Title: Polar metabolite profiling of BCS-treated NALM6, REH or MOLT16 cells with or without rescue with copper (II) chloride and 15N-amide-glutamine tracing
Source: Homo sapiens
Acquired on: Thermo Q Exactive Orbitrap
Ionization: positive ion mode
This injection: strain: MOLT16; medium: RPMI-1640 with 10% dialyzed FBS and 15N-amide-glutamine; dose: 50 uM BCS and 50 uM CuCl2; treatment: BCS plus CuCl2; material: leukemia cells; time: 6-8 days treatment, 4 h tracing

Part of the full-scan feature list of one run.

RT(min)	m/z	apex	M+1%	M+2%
9.92	126.266	1.1e5	-	-
9.94	124.092	8.7e5	-	-
9.94	124.082	6.4e5	-	-
9.94	98.074	2.4e5	-	-
9.94	195.003	2.0e5	-	-
9.94	124.094	1.9e5	-	-
9.94	195.136	1.7e5	-	-
9.94	140.011	8.9e4	-	-
9.97	173.021	8.4e5	-	-
9.97	315.079	1.5e5	-	-
9.97	194.118	1.2e5	-	-
9.97	256.093	9.3e4	-	-
9.99	113.107	8.1e5	-	-
9.99	165.114	8.0e5	-	-
9.99	136.087	7.4e5	-	-
9.99	489.114	7.1e5	23	-
9.99	167.129	6.7e5	-	-
9.99	155.129	6.4e5	-	-
9.99	109.076	5.1e5	-	-
9.99	169.108	5.0e5	-	-
9.99	115.087	4.9e5	-	-
9.99	154.098	4.7e5	-	-
9.99	169.145	4.5e5	-	-
9.99	123.079	4.3e5	-	-
9.99	114.103	4.2e5	-	-
9.99	125.082	4.0e5	-	-
9.99	144.113	3.7e5	-	-
9.99	99.068	3.6e5	-	-
9.99	171.124	3.2e5	-	-
9.99	183.124	2.9e5	-	-
9.99	98.048	2.8e5	-	-
9.99	158.093	2.8e5	-	-
9.99	127.087	2.7e5	-	-
9.99	166.097	2.6e5	-	-
9.99	166.109	2.4e5	-	-
9.99	208.119	2.2e5	-	-
9.99	154.134	1.8e5	-	-
9.99	219.135	1.8e5	-	-
9.99	398.080	1.6e5	-	-
9.99	220.119	1.3e5	-	-
9.99	158.165	1.2e5	-	-
9.99	157.109	1.2e5	-	-
9.99	134.071	1.2e5	-	-
9.99	302.242	8.9e4	-	-
10.02	99.055	8.5e5	-	-
10.02	99.092	7.0e5	-	-
10.02	149.082	6.6e5	-	-
10.02	128.082	6.6e5	-	-
10.02	113.071	6.3e5	-	-
10.02	155.093	5.9e5	-	-
10.02	139.074	5.4e5	-	-
10.02	167.093	5.2e5	-	-
10.02	194.140	4.4e5	-	-
10.02	138.066	4.3e5	-	-
10.02	181.109	3.4e5	-	-
10.02	602.156	3.2e5	-	-
10.02	180.125	3.2e5	-	-
10.02	499.063	3.1e5	-	-
10.02	136.039	2.9e5	-	-
10.02	321.044	2.7e5	-	-
10.02	202.109	2.6e5	-	-
10.02	197.104	2.6e5	-	-
10.02	100.087	2.5e5	-	-
10.02	183.088	2.3e5	-	-
10.02	116.082	2.3e5	-	-
10.02	448.047	2.2e5	-	-
10.02	84.056	2.2e5	-	-
10.02	460.075	2.0e5	-	-
10.02	350.087	2.0e5	-	-
10.02	162.055	2.0e5	-	-
10.02	123.067	1.9e5	-	-
10.02	156.113	1.9e5	-	-
10.02	193.009	1.8e5	-	-
10.02	168.113	1.6e5	-	-
10.02	301.052	1.5e5	-	-
10.02	123.092	1.5e5	-	-
10.02	182.104	1.3e5	-	-
10.02	82.053	1.2e5	-	-
10.02	236.998	1.2e5	-	-
10.02	217.119	1.1e5	-	-
10.02	290.240	1.1e5	-	-
10.02	208.156	1.1e5	-	-
10.02	143.034	1.1e5	-	-
10.02	185.104	1.0e5	-	-
10.02	351.042	1.0e5	-	-
10.04	153.077	7.8e5	-	-
10.04	76.039	5.8e5	-	-
10.04	97.064	3.2e5	-	-
10.04	72.068	3.0e5	-	-
10.04	124.093	2.8e5	-	-
10.04	165.077	2.6e5	-	-
10.04	75.055	2.0e5	-	-
10.04	115.050	1.9e5	-	-
10.04	96.056	1.8e5	-	-
10.04	276.090	1.6e5	-	-
10.04	131.082	1.6e5	-	-
10.04	277.054	1.5e5	-	-
10.04	141.085	1.4e5	-	-
10.04	115.123	1.2e5	-	-
10.04	143.082	1.1e5	-	-
10.04	187.024	9.8e4	-	-
10.07	124.083	7.4e5	-	-
10.07	124.091	7.1e5	-	-
10.07	170.093	1.5e5	-	-
10.07	172.134	1.3e5	-	-
10.07	210.135	1.2e5	-	-
10.07	120.056	1.2e5	-	-
10.07	189.114	8.8e4	-	-
10.09	72.044	3.3e5	-	-
10.09	277.150	2.3e5	-	-
10.09	273.119	1.3e5	-	-
10.09	270.044	1.1e5	-	-
10.12	245.113	4.7e5	-	-
10.12	302.086	4.1e5	-	-
10.12	773.146	3.1e5	-	-
10.12	205.082	3.0e5	-	-
10.12	321.052	2.5e5	-	-
10.14	192.087	2.8e5	-	-
10.14	166.083	2.0e5	-	-
10.14	626.112	1.8e5	-	-
10.14	450.018	1.8e5	-	-
10.14	189.196	1.3e5	-	-
10.16	72.044	4.4e5	-	-
10.16	279.091	8.3e4	-	-
10.19	138.055	6.7e5	-	-
10.19	167.068	6.6e5	-	-
10.19	652.051	2.5e5	-	-
10.19	184.065	2.5e5	-	-
10.19	405.008	2.0e5	-	-
10.19	774.147	1.6e5	-	-
10.19	174.998	1.2e5	-	-
10.21	625.112	3.1e5	-	-
10.21	487.140	1.5e5	-	-
10.24	630.068	8.5e5	41	-
10.24	158.154	5.8e5	-	-
10.24	266.086	5.7e5	-	-
10.24	384.093	3.5e5	-	-
10.24	305.097	2.9e5	-	-
10.24	277.115	2.9e5	-	-
10.24	248.076	2.6e5	-	-
10.24	140.034	2.4e5	-	-
10.24	262.102	2.1e5	-	-
10.24	429.058	2.0e5	-	-
10.24	405.112	2.0e5	-	-
10.24	256.030	1.8e5	-	-
10.24	189.051	1.7e5	-	-
10.24	422.035	1.5e5	-	-
10.24	276.118	1.4e5	-	-
10.24	128.107	9.8e4	-	-
10.26	303.081	7.9e5	-	-
10.26	128.034	4.7e5	-	-
10.26	177.087	4.4e5	-	-
10.26	449.103	3.7e5	-	-
10.26	320.060	3.5e5	-	-
10.26	287.086	2.8e5	-	-
10.26	306.081	2.6e5	-	-
10.26	286.055	2.4e5	-	-
10.26	431.092	2.3e5	-	-
10.26	330.064	2.2e5	-	-
10.26	232.042	2.2e5	-	-
10.26	255.008	2.1e5	-	-
10.26	615.151	2.1e5	-	-
10.26	334.076	2.0e5	-	-
10.26	415.080	1.8e5	-	-
10.26	194.104	1.7e5	-	-
10.26	301.065	1.6e5	-	-
10.26	155.082	1.6e5	-	-
10.26	361.086	1.6e5	-	-
10.26	225.080	1.5e5	-	-
10.26	364.086	1.5e5	-	-
10.26	215.055	1.4e5	-	-
10.26	85.028	1.3e5	-	-
10.26	452.103	1.3e5	-	-
10.26	166.127	1.3e5	-	-
10.26	335.107	1.2e5	-	-
10.26	135.048	1.2e5	-	-
10.26	143.045	1.2e5	-	-
10.26	202.071	1.1e5	-	-
10.26	274.040	1.0e5	-	-
10.26	282.081	9.7e4	-	-
10.26	198.186	9.2e4	-	-
10.26	377.117	9.1e4	-	-
10.29	259.055	2.8e5	-	-
10.29	217.082	1.7e5	-	-
10.29	323.107	1.7e5	-	-
10.29	379.096	1.6e5	-	-
10.29	213.087	1.5e5	-	-
10.29	425.040	1.2e5	-	-
10.29	197.045	1.2e5	-	-
10.31	278.086	8.1e5	-	-
10.31	236.076	7.0e5	-	-
10.31	251.087	6.8e5	-	-
10.31	304.065	6.3e5	-	-
10.31	203.067	5.8e5	-	-
10.31	433.038	5.4e5	-	-
10.31	339.102	5.3e5	-	-
10.31	249.045	5.1e5	-	-
10.31	156.029	4.8e5	-	-
10.31	427.086	4.0e5	-	-
10.31	190.035	4.0e5	-	-
10.31	319.076	3.6e5	-	-
10.31	308.097	3.3e5	-	-
10.31	233.076	3.2e5	-	-
10.31	324.091	3.2e5	-	-
10.31	344.057	3.1e5	-	-
10.31	258.060	3.0e5	-	-
10.31	129.018	2.9e5	-	-
10.31	351.102	2.7e5	-	-
10.31	215.066	2.6e5	-	-
10.31	274.055	2.5e5	-	-
10.31	366.082	2.3e5	-	-
10.31	132.029	2.2e5	-	-
10.31	274.066	2.1e5	-	-
10.31	216.050	2.1e5	-	-
10.31	406.057	2.0e5	-	-
10.31	207.061	1.8e5	-	-
10.31	254.086	1.8e5	-	-
10.31	289.065	1.8e5	-	-
10.31	467.009	1.8e5	-	-
10.31	473.031	1.6e5	-	-
10.31	356.128	1.6e5	-	-
10.31	188.055	1.6e5	-	-
10.31	353.106	1.5e5	-	-
10.31	231.061	1.5e5	-	-
10.31	469.129	1.5e5	-	-
10.31	247.092	1.4e5	-	-
10.31	316.065	1.4e5	-	-
10.31	249.000	1.4e5	-	-
10.31	255.043	1.2e5	-	-
10.31	312.091	1.1e5	-	-
10.31	133.076	1.1e5	-	-
10.31	171.040	1.1e5	-	-
10.31	172.142	9.6e4	-	-
10.34	231.097	9.0e5	-	-
10.34	276.070	6.8e5	-	-
10.34	235.056	5.9e5	-	-
10.34	451.049	5.2e5	-	-
10.34	377.081	5.2e5	-	-
10.34	365.067	3.8e5	-	-
10.34	410.072	3.7e5	-	-
10.34	360.112	3.4e5	-	-
10.34	277.138	2.8e5	-	-
10.34	376.097	2.6e5	-	-
10.34	365.117	2.4e5	-	-
10.34	225.072	2.2e5	-	-
10.34	235.092	2.1e5	-	-
10.34	147.029	2.1e5	-	-
10.34	242.066	1.9e5	-	-
10.34	358.097	1.9e5	-	-
10.34	195.077	1.8e5	-	-
10.34	144.029	1.6e5	-	-
10.34	425.053	1.5e5	-	-
10.34	430.107	1.4e5	-	-
10.34	444.043	1.4e5	-	-
10.34	187.072	1.4e5	-	-
10.34	409.107	1.4e5	-	-
10.34	305.049	1.2e5	-	-
10.34	285.093	1.1e5	-	-
10.34	243.060	9.5e4	-	-
10.36	228.071	7.5e5	-	-
10.36	124.082	6.1e5	-	-
10.36	146.045	5.0e5	-	-
10.36	234.060	4.0e5	-	-
10.36	157.013	3.8e5	-	-
10.36	264.071	3.4e5	-	-
10.36	349.086	3.0e5	-	-
10.36	338.118	3.0e5	-	-
10.36	175.024	2.9e5	-	-
10.36	215.016	2.7e5	-	-
10.36	126.094	2.0e5	-	-
10.36	560.134	2.0e5	-	-
10.36	433.107	1.7e5	-	-
10.36	211.045	1.7e5	-	-
10.36	309.092	1.4e5	-	-
10.36	200.056	1.4e5	-	-
10.36	246.060	1.4e5	-	-
10.36	153.066	1.4e5	-	-
10.36	335.096	1.3e5	-	-
10.36	323.059	1.3e5	-	-
10.38	332.060	6.2e5	-	-
10.38	213.048	6.1e5	-	-
10.38	164.056	5.9e5	-	-
10.38	368.081	5.8e5	-	-
10.38	309.064	5.7e5	-	-
10.38	307.076	4.3e5	-	-
10.38	385.059	4.1e5	-	-
10.38	340.086	3.8e5	-	-
10.38	445.097	3.4e5	-	-
10.38	367.096	3.3e5	-	-
10.38	260.076	3.2e5	-	-
10.38	462.054	3.1e5	-	-
10.38	352.086	2.8e5	-	-
10.38	248.123	2.6e5	-	-
10.38	290.086	2.1e5	-	-
10.38	113.023	1.7e5	-	-
10.38	415.118	1.7e5	-	-
10.38	395.091	1.3e5	-	-
10.38	252.071	1.3e5	-	-
10.38	162.040	1.1e5	-	-
10.38	172.061	1.1e5	-	-
10.38	249.071	1.1e5	-	-
10.38	210.135	1.0e5	-	-
10.41	296.096	8.9e5	-	-
10.41	384.076	7.8e5	-	-
10.41	131.034	7.6e5	-	-
10.41	390.063	6.3e5	-	-
10.41	285.072	5.3e5	-	-
10.41	363.053	2.9e5	-	-
10.41	86.084	2.5e5	-	-
10.41	247.055	2.4e5	-	-
10.41	116.082	2.2e5	-	-
10.41	176.093	2.1e5	-	-
10.41	286.065	2.0e5	-	-
10.41	267.006	1.7e5	-	-
10.41	351.042	1.6e5	-	-
10.41	102.066	1.5e5	-	-
10.41	177.066	1.3e5	-	-
10.41	141.077	1.3e5	-	-
10.41	70.065	1.3e5	-	-
10.41	206.104	1.2e5	-	-
10.41	102.091	1.2e5	-	-
10.41	279.090	1.1e5	-	-
10.43	99.055	8.9e5	-	-
10.43	138.103	8.5e5	-	-
10.43	119.082	7.3e5	-	-
10.43	112.039	6.9e5	-	-
10.43	139.074	6.5e5	-	-
10.43	97.064	6.3e5	-	-
10.43	149.082	6.3e5	-	-
10.43	86.079	5.7e5	-	-
10.43	123.079	5.4e5	-	-
10.43	114.066	4.7e5	-	-
10.43	111.067	4.0e5	-	-
10.43	114.103	4.0e5	-	-
10.43	95.060	3.0e5	-	-
10.43	96.056	2.6e5	-	-
10.43	117.102	2.6e5	-	-
10.43	121.064	2.1e5	-	-
10.43	115.050	2.0e5	-	-
10.43	101.107	1.8e5	-	-
10.43	123.092	1.6e5	-	-
10.43	152.101	1.6e5	-	-
10.43	127.098	1.6e5	-	-
10.43	101.035	1.5e5	-	-
10.43	143.082	1.4e5	-	-
10.43	154.061	1.3e5	-	-
10.43	164.093	1.3e5	-	-
10.43	135.067	1.1e5	-	-
10.43	162.090	9.9e4	-	-
10.46	226.056	8.5e5	-	-
10.46	142.098	8.3e5	-	-
10.46	196.120	7.3e5	-	-
10.46	168.029	5.0e5	-	-
10.46	192.125	4.7e5	-	-
10.46	139.098	4.6e5	-	-
10.46	150.103	4.3e5	-	-
10.46	244.044	3.5e5	-	-
10.46	140.118	3.4e5	-	-
10.46	152.118	3.3e5	-	-
10.46	158.045	3.3e5	-	-
10.46	109.076	3.2e5	-	-
10.46	144.077	3.2e5	-	-
10.46	190.109	3.0e5	-	-
10.46	288.070	2.9e5	-	-
10.46	273.071	2.9e5	-	-
10.46	152.082	2.5e5	-	-
10.46	177.114	2.3e5	-	-
10.46	144.113	2.3e5	-	-
10.46	186.040	2.2e5	-	-
10.46	179.129	2.1e5	-	-
10.46	141.018	1.9e5	-	-
10.46	246.985	1.9e5	-	-
10.46	196.156	1.8e5	-	-
10.46	164.009	1.8e5	-	-
10.46	148.087	1.8e5	-	-
10.46	444.078	1.7e5	-	-
10.46	206.140	1.6e5	-	-
10.46	157.109	1.4e5	-	-
10.46	173.140	1.3e5	-	-
10.48	89.071	5.5e5	-	-
10.48	441.035	1.2e5	-	-
10.48	185.104	9.8e4	-	-
10.51	73.076	1.5e5	-	-
10.51	169.978	8.2e4	-	-
10.53	136.087	3.6e5	-	-
10.53	161.082	2.6e5	-	-
10.56	439.019	1.6e5	-	-
10.56	248.087	8.9e4	-	-
10.58	263.123	8.4e5	9	-
10.58	85.040	7.0e5	-	-
10.58	314.107	6.4e5	-	-
10.58	129.102	3.2e5	-	-
10.58	99.068	3.1e5	-	-
10.58	117.066	2.8e5	-	-
10.61	195.136	2.1e5	-	-
10.61	201.051	1.9e5	-	-
10.61	333.104	1.7e5	-	-
10.61	209.003	1.6e5	-	-
10.61	375.088	1.3e5	-	-
10.61	391.066	1.1e5	-	-
